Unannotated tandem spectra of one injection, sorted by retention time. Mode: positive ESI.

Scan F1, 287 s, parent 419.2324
[
Mz 80.907 Int 12
Mz 120.059 Int 11
Mz 150.033 Int 13
Mz 189.012 Int 11
Mz 220.168 Int 11
Mz 256.058 Int 9
Mz 268.104 Int 11
Mz 269.111 Int 14
Mz 285.165 Int 10
Mz 289.170 Int 11
Mz 306.112 Int 14
Mz 310.257 Int 9
Mz 384.175 Int 10
Mz 419.234 Int 100
]

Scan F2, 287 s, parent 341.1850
[
Mz 83.012 Int 15
Mz 107.016 Int 72
Mz 121.038 Int 16
Mz 126.977 Int 15
Mz 147.054 Int 44
Mz 149.030 Int 47
Mz 161.059 Int 14
Mz 163.087 Int 100
Mz 164.088 Int 26
Mz 165.101 Int 13
Mz 177.112 Int 14
Mz 180.083 Int 12
Mz 201.016 Int 17
Mz 267.112 Int 15
]

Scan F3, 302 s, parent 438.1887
[
Mz 104.072 Int 15
Mz 110.036 Int 16
Mz 120.054 Int 20
Mz 169.020 Int 17
Mz 195.084 Int 15
Mz 203.138 Int 14
Mz 243.072 Int 21
Mz 303.107 Int 21
Mz 304.108 Int 18
Mz 343.048 Int 14
Mz 347.396 Int 18
Mz 376.193 Int 16
Mz 435.465 Int 17
Mz 438.192 Int 100
]

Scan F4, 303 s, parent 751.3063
[
Mz 86.058 Int 8
Mz 129.073 Int 6
Mz 136.045 Int 8
Mz 146.953 Int 7
Mz 203.079 Int 7
Mz 335.176 Int 7
Mz 337.092 Int 20
Mz 338.096 Int 11
Mz 437.187 Int 100
Mz 438.186 Int 19
Mz 439.186 Int 10
Mz 490.286 Int 7
Mz 516.299 Int 14
Mz 577.509 Int 8
]

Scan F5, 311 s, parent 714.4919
[
Mz 252.254 Int 4
Mz 282.264 Int 100
Mz 283.267 Int 22
Mz 284.272 Int 5
Mz 300.275 Int 11
]

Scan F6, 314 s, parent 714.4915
[
Mz 104.075 Int 14
Mz 136.058 Int 14
Mz 184.050 Int 32
Mz 282.263 Int 100
Mz 283.265 Int 40
Mz 300.279 Int 17
Mz 301.282 Int 19
Mz 337.288 Int 17
Mz 437.188 Int 14
Mz 438.188 Int 19
Mz 505.249 Int 14
Mz 543.319 Int 20
Mz 577.509 Int 14
Mz 612.255 Int 14
]

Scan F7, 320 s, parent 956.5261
[
Mz 62.074 Int 6
Mz 104.072 Int 13
Mz 126.022 Int 6
Mz 265.140 Int 6
Mz 437.177 Int 6
Mz 483.241 Int 15
Mz 484.242 Int 11
Mz 530.316 Int 10
Mz 542.317 Int 100
Mz 542.578 Int 7
Mz 543.322 Int 24
Mz 544.337 Int 13
Mz 571.111 Int 7
Mz 813.784 Int 8
]

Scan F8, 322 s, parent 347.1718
[
Mz 95.050 Int 10
Mz 107.026 Int 9
Mz 109.035 Int 8
Mz 118.054 Int 9
Mz 119.057 Int 8
Mz 149.075 Int 8
Mz 238.092 Int 9
Mz 252.080 Int 9
Mz 259.044 Int 10
Mz 291.105 Int 12
Mz 291.164 Int 8
Mz 292.112 Int 8
Mz 317.389 Int 9
Mz 347.172 Int 100
]

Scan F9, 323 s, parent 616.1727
[
Mz 184.051 Int 16
Mz 265.244 Int 11
Mz 281.300 Int 12
Mz 347.166 Int 12
Mz 425.230 Int 10
Mz 459.232 Int 10
Mz 460.242 Int 11
Mz 518.311 Int 14
Mz 528.688 Int 10
Mz 557.156 Int 33
Mz 558.162 Int 20
Mz 559.157 Int 19
Mz 614.181 Int 13
Mz 616.173 Int 100
]

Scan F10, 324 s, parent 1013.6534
[
Mz 49.965 Int 7
Mz 86.060 Int 8
Mz 184.048 Int 32
Mz 459.239 Int 8
Mz 496.335 Int 26
Mz 496.383 Int 7
Mz 497.334 Int 14
Mz 510.354 Int 9
Mz 518.251 Int 7
Mz 518.315 Int 100
Mz 519.318 Int 40
Mz 520.331 Int 19
Mz 542.308 Int 15
Mz 1013.655 Int 19
]

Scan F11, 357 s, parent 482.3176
[
Mz 87.044 Int 6
Mz 88.971 Int 7
Mz 95.049 Int 10
Mz 106.031 Int 6
Mz 121.039 Int 6
Mz 149.111 Int 8
Mz 154.983 Int 7
Mz 205.064 Int 11
Mz 310.296 Int 17
Mz 311.302 Int 10
Mz 341.291 Int 100
Mz 342.292 Int 9
Mz 479.342 Int 10
Mz 480.536 Int 12
]

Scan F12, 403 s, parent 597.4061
[
Mz 145.034 Int 9
Mz 201.104 Int 14
Mz 219.117 Int 11
Mz 219.153 Int 10
Mz 228.120 Int 26
Mz 246.131 Int 45
Mz 247.114 Int 15
Mz 256.117 Int 12
Mz 274.129 Int 26
Mz 292.140 Int 100
Mz 293.144 Int 23
Mz 310.151 Int 16
Mz 348.202 Int 11
Mz 366.219 Int 17
]

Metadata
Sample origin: Homo sapiens
MS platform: maXis
Run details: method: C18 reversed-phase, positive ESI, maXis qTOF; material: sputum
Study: Cross Sectional CF Sputum Samples
